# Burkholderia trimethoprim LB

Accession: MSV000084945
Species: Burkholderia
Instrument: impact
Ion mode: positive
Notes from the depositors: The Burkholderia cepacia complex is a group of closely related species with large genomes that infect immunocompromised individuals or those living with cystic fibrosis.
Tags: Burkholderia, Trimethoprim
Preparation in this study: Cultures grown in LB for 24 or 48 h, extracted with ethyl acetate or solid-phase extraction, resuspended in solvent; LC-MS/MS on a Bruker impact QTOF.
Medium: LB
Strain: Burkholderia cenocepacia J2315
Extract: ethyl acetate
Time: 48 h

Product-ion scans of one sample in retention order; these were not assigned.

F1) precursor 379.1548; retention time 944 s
mass         abundance
=========================
91.054       97
119.085      51
147.116      999
148.120      125
161.132      83
189.163      130
338.129      271
347.134      232
356.138      274
359.143      62
365.145      256
376.654      100
377.156      60

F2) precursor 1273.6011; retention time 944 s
mass         abundance
=========================
581.242      146
582.246      41
637.305      999
638.308      342
639.311      70
1273.603     468

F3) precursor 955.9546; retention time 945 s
mass         abundance
=========================
393.084      14
525.180      29
581.242      302
582.246      92
583.248      20
637.305      999
638.308      350
639.311      79
640.314      11
659.289      12

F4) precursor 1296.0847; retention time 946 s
mass         abundance
=========================
637.306      34
638.310      11
659.287      999
659.788      39
660.291      364
661.293      70
662.295      12
677.299      14
974.427      14
974.929      19
975.449      16
975.951      13
977.435      171
977.937      196
978.439      105
978.939      45
979.442      14
1292.579     35
1293.079     65
1293.584     80
1293.918     16
1294.087     39
1294.248     27
1296.087     348

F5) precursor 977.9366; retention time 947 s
mass         abundance
=========================
637.305      40
638.312      16
659.287      999
659.789      16
660.290      337
661.294      72
662.295      16
677.299      16
931.494      16
974.428      30
974.932      75
975.436      53
975.940      29
977.938      789

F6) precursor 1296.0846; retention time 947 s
mass         abundance
=========================
637.305      23
638.310      12
659.287      999
659.789      28
660.290      351
661.292      61
677.298      14
974.934      15
975.447      15
977.434      153
977.937      186
978.439      94
978.940      39
979.439      11
1292.577     20
1293.079     38
1293.581     46
1294.084     30
1296.086     317

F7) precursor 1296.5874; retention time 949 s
mass         abundance
=========================
659.287      999
659.786      35
660.290      319
661.294      71
977.437      186
977.940      175
978.440      141
978.943      43
1296.589     501

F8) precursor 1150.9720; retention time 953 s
mass         abundance
=========================
155.070      46
1148.481     79
1150.975     999

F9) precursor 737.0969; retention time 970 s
mass         abundance
=========================
245.158      25
378.288      190
378.790      86
379.292      26
381.297      999
382.300      77
383.303      12
557.443      112
557.945      74
558.447      30
558.943      12

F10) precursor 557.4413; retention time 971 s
mass         abundance
=========================
71.085       49
85.100       136
95.085       92
109.100      52
112.027      426
123.117      50
131.001      192
223.049      269
245.158      999
246.161      74
254.164      189
323.225      218
324.228      73
341.235      225
341.303      77
359.248      139
378.288      863
378.790      471
379.290      123
415.272      272
416.277      56
557.442      699

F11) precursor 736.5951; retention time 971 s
mass         abundance
=========================
245.158      43
378.288      413
378.790      191
379.292      52
381.297      999
382.300      193
383.305      16
557.443      241
557.944      180
558.446      68
558.948      18

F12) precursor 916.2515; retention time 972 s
mass         abundance
=========================
378.288      999
378.790      426
379.292      121
379.792      21
380.287      24
387.294      24
557.442      490
557.944      334
558.446      128
558.949      34
559.442      16
736.597      36
737.097      36
737.602      20

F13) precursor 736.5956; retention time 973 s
mass         abundance
=========================
245.158      48
378.288      455
378.790      221
379.292      56
379.794      11
381.297      999
382.300      188
383.303      15
557.443      199
557.943      152
558.446      59
558.947      16

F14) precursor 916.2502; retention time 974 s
mass         abundance
=========================
378.288      999
378.790      463
379.291      133
379.793      23
380.287      27
380.787      11
387.294      14
557.442      425
557.944      288
558.446      102
558.946      30
559.441      17
736.596      35
737.097      32
737.602      17

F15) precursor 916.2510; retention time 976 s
mass         abundance
=========================
378.288      999
378.790      454
379.291      135
379.794      26
380.286      22
387.293      10
557.442      440
557.944      324
558.445      123
558.948      28
559.444      20
736.597      34
737.099      30
737.599      18

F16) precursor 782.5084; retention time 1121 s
mass         abundance
=========================
217.157      155
219.174      999
220.178      129
260.163      276
303.171      90
346.175      97
347.178      37
782.511      248

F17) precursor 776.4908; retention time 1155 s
mass         abundance
=========================
111.044      80
119.085      999
120.088      77
129.054      39
133.065      62
731.440      91
732.439      46
776.494      315

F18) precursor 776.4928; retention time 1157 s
mass         abundance
=========================
91.053       35
95.049       21
111.044      69
119.085      999
120.088      104
129.055      40
133.064      78
135.080      20
199.111      22
731.436      98
732.439      48
776.494      304

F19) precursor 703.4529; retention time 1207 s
mass         abundance
=========================
703.454      999

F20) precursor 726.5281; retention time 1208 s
mass         abundance
=========================
83.048       18
91.053       31
107.085      16
109.100      11
111.043      53
119.084      999
120.088      89
129.054      71
133.064      26
135.079      46
681.471      72
682.475      28
726.528      212

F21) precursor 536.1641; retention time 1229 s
mass         abundance
=========================
73.046       408
147.065      577
148.066      87
149.045      509
167.054      143
207.032      73
221.084      178
223.063      47
225.044      140
239.094      73
265.020      87
281.051      999
282.051      283
299.062      911
300.063      235
301.061      135
326.966      171
341.018      58
344.977      171
359.028      98
415.036      110
503.110      323
504.107      154
505.105      79
519.139      254
520.138      83
536.165      206

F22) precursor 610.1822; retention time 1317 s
mass         abundance
=========================
73.046       999
74.047       74
147.065      466
148.066      51
149.045      488
150.045      41
167.055      81
207.033      60
221.084      672
222.083      128
225.043      69
239.094      313
240.095      48
266.999      546
268.000      115
268.994      80
281.051      475
282.051      121
283.051      57
285.010      519
286.009      144
287.006      48
299.062      399
300.062      96
326.967      75
344.977      92
355.069      970
356.070      335
357.068      147
371.100      44
400.984      139
401.983      52
418.995      110
577.124      54
578.124      41
610.185      730

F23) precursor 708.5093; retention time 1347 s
mass         abundance
=========================
115.086      32
383.139      27
439.202      246
440.206      64
495.265      999
496.269      341
497.273      39
551.327      491
552.331      217
553.336      30
607.390      143
608.395      50
663.454      633
664.455      273
665.461      53
706.148      34
706.492      53
708.510      827

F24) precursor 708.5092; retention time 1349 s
mass         abundance
=========================
115.086      18
363.172      14
383.142      51
439.204      269
440.208      66
495.266      999
496.270      305
497.274      53
551.330      452
552.332      164
553.336      27
607.391      118
608.396      53
663.454      428
664.458      186
665.459      40
706.490      30
708.512      581

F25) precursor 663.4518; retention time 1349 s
mass         abundance
=========================
70.065       30
115.086      118
116.070      31
147.116      13
251.047      18
307.109      33
327.078      53
352.285      26
363.172      32
383.141      289
384.145      61
439.204      807
440.207      244
441.212      27
495.267      999
496.270      366
497.274      42
551.330      100
552.333      35
607.391      25
663.453      98

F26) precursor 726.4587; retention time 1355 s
mass         abundance
=========================
685.435      999
686.439      495
687.442      123
